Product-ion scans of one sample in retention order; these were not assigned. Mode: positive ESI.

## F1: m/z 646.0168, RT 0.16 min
productMz = [193.0012, 263.8481, 307.9639, 330.9728, 346.0089, 430.9053, 466.4678, 644.0137, 646.0121]
rel_int = [59, 50, 48, 60, 45, 49, 45, 999, 107]

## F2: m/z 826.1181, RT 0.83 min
productMz = [188.0701, 189.0741, 205.0968, 622.0289, 623.0332]
rel_int = [336, 34, 98, 999, 124]

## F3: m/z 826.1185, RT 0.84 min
productMz = [188.0706, 189.0736, 205.0976, 622.0290, 623.0293]
rel_int = [310, 37, 78, 999, 133]

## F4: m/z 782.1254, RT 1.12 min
productMz = [144.0802, 145.0835, 161.1064, 175.0367, 431.1443, 447.9539, 622.0293, 623.0339]
rel_int = [999, 128, 48, 36, 30, 44, 375, 42]

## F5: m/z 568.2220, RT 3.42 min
productMz = [196.1136, 197.1176, 198.1249, 219.1074, 227.0650]
rel_int = [102, 999, 138, 36, 43]

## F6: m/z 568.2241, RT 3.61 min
productMz = [196.1133, 197.1188, 198.1216]
rel_int = [145, 999, 188]

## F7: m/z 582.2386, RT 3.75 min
productMz = [177.0520, 210.1257, 211.1335, 212.1396, 213.1413, 297.1280, 316.0690]
rel_int = [37, 101, 999, 115, 53, 31, 32]

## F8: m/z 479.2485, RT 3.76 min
productMz = [89.0437, 107.0637, 111.0557, 123.0451, 135.1189, 139.0459, 159.0796, 162.0529, 163.0849, 175.1464, 177.0668, 180.1020, 182.1126, 199.1480, 217.0998, 232.0979, 235.1652, 237.2000, 242.1340, 245.0952, 259.1050, 263.1786, 274.1103, 275.0533, 275.1229, 292.1200, 309.1338, 317.1815, 335.1336, 340.1271, 357.0853, 407.1369, 411.2257, 418.1412, 471.1343, 476.3062]
rel_int = [57, 62, 57, 76, 63, 56, 56, 56, 56, 80, 62, 999, 107, 73, 59, 87, 58, 56, 61, 55, 66, 58, 145, 72, 75, 173, 57, 57, 67, 69, 67, 60, 89, 57, 72, 57]

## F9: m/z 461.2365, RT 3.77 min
productMz = [83.0829, 86.0999, 99.0452, 121.0840, 126.0932, 137.0591, 140.0656, 149.1052, 157.0584, 158.0941, 176.0506, 177.0604, 180.1003, 181.1037, 185.1256, 199.1045, 205.0831, 211.0988, 229.1939, 231.0179, 233.1920, 240.1565, 254.0303, 254.1673, 255.1557, 261.1554, 264.1353, 265.1736, 272.1126, 284.0959, 293.2146, 310.1737, 314.0995, 350.0617, 398.7214, 424.2046]
rel_int = [47, 47, 55, 72, 49, 44, 55, 56, 145, 49, 40, 45, 999, 242, 87, 46, 40, 41, 44, 47, 42, 42, 51, 42, 47, 42, 50, 49, 58, 58, 55, 42, 52, 51, 44, 42]

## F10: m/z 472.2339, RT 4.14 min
productMz = [182.0958, 183.1025, 184.1056]
rel_int = [117, 999, 128]

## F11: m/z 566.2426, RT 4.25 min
productMz = [83.0934, 105.0774, 113.0677, 119.0481, 120.0796, 156.0835, 195.1112, 197.1225, 210.1260, 211.1334, 212.1083, 212.1402, 235.0937, 278.0765, 564.3585]
rel_int = [35, 32, 34, 37, 35, 42, 34, 34, 125, 999, 33, 110, 30, 47, 39]

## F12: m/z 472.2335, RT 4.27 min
productMz = [182.0960, 183.1026, 184.1046]
rel_int = [141, 999, 162]

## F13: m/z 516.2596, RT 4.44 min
productMz = [110.9730, 156.0769, 173.1275, 187.1467, 197.1166, 198.1208, 203.0527, 207.1169, 210.1279, 211.0953, 211.1337, 212.1385, 213.0783, 220.0685, 221.1181, 227.1248, 233.1550, 245.1491, 254.1708, 306.1578, 363.1332, 390.1834, 423.1869, 431.7257, 448.3340, 452.2498, 501.3018, 501.3608, 504.7599, 513.3195, 514.3327, 516.2580]
rel_int = [32, 46, 30, 32, 147, 39, 32, 32, 163, 61, 999, 123, 30, 33, 36, 31, 30, 38, 33, 34, 31, 40, 31, 32, 35, 31, 32, 42, 30, 59, 83, 104]

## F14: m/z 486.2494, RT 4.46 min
productMz = [196.1116, 197.1181, 198.1214]
rel_int = [108, 999, 141]

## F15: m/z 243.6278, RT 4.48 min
productMz = [93.0565, 105.0414, 107.0840, 116.9729, 146.0624, 147.0452, 159.0664, 163.0630, 164.0665, 166.8956, 168.0820, 170.0921, 172.1139, 175.0003, 177.0481, 180.0560, 182.0966, 183.1027, 183.1508, 184.0843, 184.1062, 185.1142, 187.0081, 188.9164, 189.0284, 196.1076, 197.1172, 198.0962, 202.1402, 215.0241, 241.0532]
rel_int = [54, 67, 57, 50, 50, 82, 42, 95, 45, 52, 58, 57, 41, 40, 42, 46, 253, 999, 52, 51, 100, 51, 46, 41, 44, 96, 124, 51, 50, 42, 65]

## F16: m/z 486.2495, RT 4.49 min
productMz = [196.1129, 197.1175, 198.1217]
rel_int = [134, 999, 117]

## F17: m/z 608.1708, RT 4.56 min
productMz = [126.0560, 144.0519, 173.1286, 180.1031, 303.1687, 318.1748, 368.1382, 395.2319, 446.1216, 468.1848, 490.1492, 491.1291, 492.1310, 493.0264, 493.1182, 502.1272, 505.1381, 505.2248, 506.1317, 510.1461, 520.1255, 533.1243, 534.1255, 549.1600, 550.1609, 551.1725, 560.6565, 564.1337, 565.1469, 566.1531, 591.1744, 592.1671, 592.3174, 593.1710, 606.1729, 608.1702]
rel_int = [11, 11, 12, 47, 17, 16, 13, 13, 19, 12, 13, 10, 26, 10, 21, 12, 27, 10, 10, 17, 12, 12, 14, 255, 79, 15, 14, 13, 33, 16, 11, 10, 12, 12, 66, 999]

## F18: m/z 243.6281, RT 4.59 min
productMz = [68.9235, 90.0429, 91.0534, 92.0629, 96.0483, 116.0483, 117.0520, 136.0678, 138.1244, 144.0437, 145.0466, 149.0916, 151.1090, 156.0787, 157.0713, 163.0637, 166.0702, 168.0747, 169.0817, 170.0924, 172.0377, 181.0873, 182.0937, 183.0731, 183.1027, 183.1313, 184.1066, 185.1195, 186.0594, 196.1128, 197.0813, 197.1161, 197.1583, 198.1204, 200.0722, 207.0994]
rel_int = [46, 50, 120, 67, 57, 135, 70, 69, 46, 121, 53, 46, 51, 132, 87, 121, 55, 69, 78, 55, 61, 105, 360, 65, 999, 57, 185, 61, 60, 114, 53, 776, 54, 127, 68, 116]

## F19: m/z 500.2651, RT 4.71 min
productMz = [196.1112, 197.1179, 198.1217, 210.1271, 211.1336, 212.1371, 500.2643]
rel_int = [31, 324, 48, 79, 999, 160, 235]

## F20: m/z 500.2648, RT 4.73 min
productMz = [196.1116, 197.1179, 198.1214, 210.1277, 211.0975, 211.1335, 212.1377, 500.2636]
rel_int = [77, 486, 64, 133, 35, 999, 143, 150]

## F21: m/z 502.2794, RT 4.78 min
productMz = [147.1142, 156.0750, 173.1309, 175.1459, 183.1038, 184.0814, 185.0936, 197.1211, 198.1245, 210.0922, 210.1269, 211.0966, 211.1328, 212.0995, 212.1380, 213.1069, 213.1373, 227.1317, 499.3376, 500.2669, 500.3062, 500.3388, 502.2757]
rel_int = [30, 32, 30, 31, 56, 42, 31, 228, 47, 51, 55, 635, 999, 110, 249, 44, 78, 44, 62, 64, 44, 68, 52]

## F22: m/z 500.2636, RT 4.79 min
productMz = [197.1177, 210.1277, 211.1336, 212.1367, 500.2648]
rel_int = [117, 59, 999, 160, 57]

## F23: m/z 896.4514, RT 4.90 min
productMz = [86.0953, 120.0797, 129.1020, 136.0742, 137.0790, 169.0950, 217.1178, 260.1416, 298.2099, 373.2236, 385.1709, 460.2444, 485.2191, 494.2229, 547.2802, 548.2889, 575.7623, 576.2574, 625.2906, 625.7967, 648.2972, 676.3279, 681.8369, 682.3344, 682.8330, 738.3770, 738.8777, 739.3744, 763.3558, 764.3566, 773.8964, 774.3890, 774.8874, 864.3986, 865.4039, 866.4011]
rel_int = [243, 153, 331, 800, 185, 129, 999, 126, 137, 126, 144, 128, 141, 189, 400, 220, 152, 128, 519, 263, 168, 152, 332, 207, 146, 257, 318, 125, 283, 144, 310, 156, 152, 493, 269, 134]

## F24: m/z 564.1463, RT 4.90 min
productMz = [446.1213, 503.1368, 505.1320, 506.1364, 507.1371, 562.1516, 564.1452]
rel_int = [33, 40, 612, 167, 30, 67, 999]

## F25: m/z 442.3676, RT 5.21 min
productMz = [93.0480, 105.0683, 117.0888, 126.0902, 133.1042, 145.1004, 149.0971, 151.1473, 159.1186, 165.1629, 174.1330, 184.0726, 189.1626, 199.1164, 199.1534, 201.0404, 203.1460, 212.1171, 213.1344, 216.1681, 217.1978, 226.1116, 239.1745, 253.1913, 259.1649, 271.2155, 279.2381, 281.0958, 282.1870, 296.1227, 314.2505, 333.1867, 341.2324, 412.0694, 423.2462, 442.3649]
rel_int = [79, 143, 62, 62, 99, 129, 66, 59, 94, 75, 59, 71, 116, 70, 102, 89, 72, 62, 70, 70, 60, 72, 93, 68, 69, 63, 67, 83, 63, 59, 59, 83, 66, 74, 73, 999]

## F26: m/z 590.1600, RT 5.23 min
productMz = [472.1277, 529.1592, 530.1595, 531.1476, 532.1511, 533.1490, 588.1652, 590.1601]
rel_int = [38, 34, 25, 500, 160, 42, 63, 999]

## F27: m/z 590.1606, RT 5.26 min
productMz = [472.1349, 529.1527, 531.1479, 532.1509, 533.1529, 588.1633, 590.1611]
rel_int = [30, 43, 531, 169, 35, 65, 999]

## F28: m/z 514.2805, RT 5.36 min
productMz = [212.1064, 213.1134, 214.1172, 226.1206, 227.1290, 228.1337, 499.2586, 500.2596, 514.2799]
rel_int = [152, 977, 112, 118, 999, 148, 99, 51, 761]

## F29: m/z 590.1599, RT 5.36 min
productMz = [124.9575, 207.1080, 256.9507, 273.1740, 279.1255, 321.2050, 347.1700, 349.1251, 358.1507, 370.2343, 376.2063, 393.3098, 397.2520, 404.1552, 421.1848, 434.7956, 435.1721, 468.2479, 468.3090, 472.1349, 473.1341, 475.1449, 503.1277, 517.1295, 518.1462, 531.1489, 532.1487, 533.1652, 534.1655, 575.3397, 579.2785, 583.8315, 587.4466, 588.1663, 588.3801, 590.1606]
rel_int = [20, 21, 18, 17, 20, 20, 25, 20, 19, 18, 21, 18, 18, 18, 22, 17, 17, 20, 17, 120, 21, 18, 19, 32, 35, 532, 192, 154, 37, 43, 18, 25, 28, 82, 20, 999]

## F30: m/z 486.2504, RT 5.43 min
productMz = [146.0589, 164.0701, 187.1457, 198.0904, 199.1463, 212.1079, 213.1134, 214.1165, 256.1308, 274.1434]
rel_int = [78, 52, 43, 97, 31, 104, 999, 130, 48, 91]

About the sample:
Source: Mus musculus
Instrument: impact
Material: caecum tissue
Extract: methanol-water (1:1)
Health: healthy
Method: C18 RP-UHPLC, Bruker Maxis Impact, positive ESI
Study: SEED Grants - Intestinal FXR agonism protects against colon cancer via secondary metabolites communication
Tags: SEED Grants, Mouse, GNPS, Metabolomics
